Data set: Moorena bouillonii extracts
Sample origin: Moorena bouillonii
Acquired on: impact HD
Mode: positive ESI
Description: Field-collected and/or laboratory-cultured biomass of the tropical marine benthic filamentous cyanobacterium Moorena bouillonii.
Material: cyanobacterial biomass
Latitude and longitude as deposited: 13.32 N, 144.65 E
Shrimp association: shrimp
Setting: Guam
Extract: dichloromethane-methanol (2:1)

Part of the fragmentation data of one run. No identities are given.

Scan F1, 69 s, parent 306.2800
# m/z (Th)	norm. int.
83.0547	2
100.0831	2
105.0411	1
125.0818	10
126.0847	1
133.0774	1
142.1103	6
179.9734	1
207.1693	1
207.9713	1
224.1963	15
225.1989	2
306.2797	100

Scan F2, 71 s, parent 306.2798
# m/z (Th)	norm. int.
83.0538	2
95.0567	1
100.0830	3
105.0414	1
109.0735	1
125.0815	11
126.0843	1
142.1102	6
207.1662	1
224.1957	13
225.1994	2
306.2798	100

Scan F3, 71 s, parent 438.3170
# m/z (Th)	norm. int.
105.0413	5
109.0732	4
114.0277	3
119.0582	3
120.0759	8
121.0392	3
122.0342	4
124.0492	4
133.0770	8
135.0563	4
137.0727	3
146.0577	4
150.1059	4
151.0887	5
160.0891	3
161.0750	16
162.0748	3
163.0810	3
178.1023	45
179.0864	11
196.1150	100
197.1179	13
315.1149	3
317.1537	3
354.2112	33
355.2138	6
356.2083	4
356.2522	5
368.2261	7
374.2619	19
375.2650	3
390.1889	9
404.2043	3
406.2910	25
407.2920	8
422.2176	4

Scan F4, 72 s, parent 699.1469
# m/z (Th)	norm. int.
164.0878	2
201.0549	2
243.1801	2
264.1095	5
292.1071	5
297.1036	6
298.1027	1
306.1240	2
315.1145	19
316.1180	4
317.1493	1
333.1270	2
373.2300	2
377.0316	2
379.0284	2
395.0470	3
401.1054	2
417.0996	3
418.1033	1
419.2120	3
461.0863	2
463.1028	2
546.3154	3
561.1410	5
619.1759	23
620.1857	6
621.1749	11
622.1749	3
663.1693	100
664.1714	31
665.1681	39
666.1685	8
667.1793	2
679.1570	2
697.3621	2
699.1479	39

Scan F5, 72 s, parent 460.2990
# m/z (Th)	norm. int.
100.0821	1
105.0423	1
109.0734	1
121.0397	1
130.0965	1
146.0945	1
191.0123	1
198.0148	1
218.1361	1
232.1359	1
327.1787	1
390.2542	5
391.2601	1
408.2225	1
426.2321	10
427.2384	1
428.2341	1
428.2760	1
430.2891	1
431.2923	1
460.2996	100

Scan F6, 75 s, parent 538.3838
# m/z (Th)	norm. int.
85.0573	3
86.0642	1
97.0357	1
100.0829	100
101.0862	6
105.0420	2
121.0760	1
146.0938	4
147.0953	1
150.0695	2
151.0854	2
177.0696	1
178.1050	2
179.0865	12
180.0886	1
185.1134	1
203.0888	2
211.0920	1
221.1013	1
246.1345	4
265.1634	2
274.1277	2
288.1490	1
350.2228	6
368.2354	4
369.2487	2
379.2902	1
397.2968	2
449.3351	2
462.2461	1
477.3286	6
478.3298	2
495.3402	6
496.3441	2
536.3504	1
538.3888	8

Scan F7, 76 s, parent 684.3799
# m/z (Th)	norm. int.
99.0149	7
121.0391	2
128.0816	3
150.0685	18
151.0726	2
156.0797	7
164.0858	24
165.0895	2
201.0518	1
224.1483	4
248.1142	75
249.1166	11
250.1217	1
255.1938	1
276.1107	100
277.1142	17
278.1156	1
283.1904	1
290.1275	4
403.2164	49
404.2193	13
405.2213	2
409.2130	1
446.2963	3
447.2987	1
530.3198	23
531.3214	8
532.3240	1
625.2360	1

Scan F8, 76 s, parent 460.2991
# m/z (Th)	norm. int.
100.0828	6
105.0415	2
120.0758	3
121.0387	6
121.0760	2
130.0985	6
164.0852	2
191.0135	3
218.1375	14
223.1267	2
230.1967	2
232.1366	14
245.1502	4
246.1343	3
255.1411	2
301.2118	3
352.1947	2
360.2319	5
365.2145	2
380.1975	2
388.1707	3
388.2359	4
389.2340	2
390.1727	7
390.2556	5
391.1705	2
404.1860	2
424.2171	5
426.1465	4
426.2321	12
427.2317	2
428.2300	3
440.1638	2
458.1773	2
458.2911	2
460.2988	100

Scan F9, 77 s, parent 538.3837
# m/z (Th)	norm. int.
86.0646	4
100.0829	100
101.0881	4
105.0402	2
107.0559	2
117.0457	1
119.0584	3
131.0591	2
146.0945	2
151.0885	3
161.1095	2
176.0871	2
177.0696	3
179.0864	16
184.1150	1
189.1029	2
221.0988	1
246.1316	3
274.1300	2
277.1866	1
280.1811	2
288.1441	2
317.1558	1
327.1686	2
350.2262	6
368.2388	4
387.2233	1
397.2978	2
408.2332	3
462.2599	2
477.3281	5
495.3412	8
536.2745	1
536.3290	2
536.3633	3
538.3810	9

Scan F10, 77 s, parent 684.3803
# m/z (Th)	norm. int.
99.0155	5
100.0831	1
121.0383	3
128.0822	3
150.0687	9
156.0796	8
157.0828	1
164.0857	33
165.0895	4
192.0829	1
224.1482	3
248.1140	96
249.1174	15
250.1202	2
255.1924	1
276.1106	100
277.1138	17
278.1170	2
283.1887	2
290.1273	3
403.2166	57
404.2200	15
405.2225	2
409.2131	1
446.2969	3
530.3201	23
531.3234	8
532.3288	2
625.2338	1

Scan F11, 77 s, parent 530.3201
# m/z (Th)	norm. int.
99.0156	2
100.0837	2
105.0404	3
119.0585	1
121.0392	4
128.0819	4
150.0697	3
156.0780	3
159.0951	1
164.0857	51
165.0902	6
166.0974	1
190.0684	2
207.0981	1
224.1485	7
247.0561	1
248.1142	100
249.1180	20
250.1194	1
276.1101	57
277.1147	9
283.1886	2
307.1063	1
327.1767	1
388.1624	3
389.1617	1
403.2162	20
404.2198	6
405.2233	1
406.2121	1
496.2449	1
527.2373	1
527.2935	1
528.1852	1
528.2606	2
528.2974	2

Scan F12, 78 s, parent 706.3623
# m/z (Th)	norm. int.
264.1127	1
265.1142	1
273.0927	1
292.1070	1
293.1154	1
327.1729	1
358.1506	1
400.1950	1
419.2155	1
420.2144	1
431.2387	2
433.1271	1
437.1877	1
500.2621	1
547.3133	1
548.3208	1
607.1412	1
609.1393	1
622.0261	1
622.3416	12
623.3427	4
624.3481	1
665.1816	1
667.1774	1
680.3975	1
703.1566	1
706.3632	100
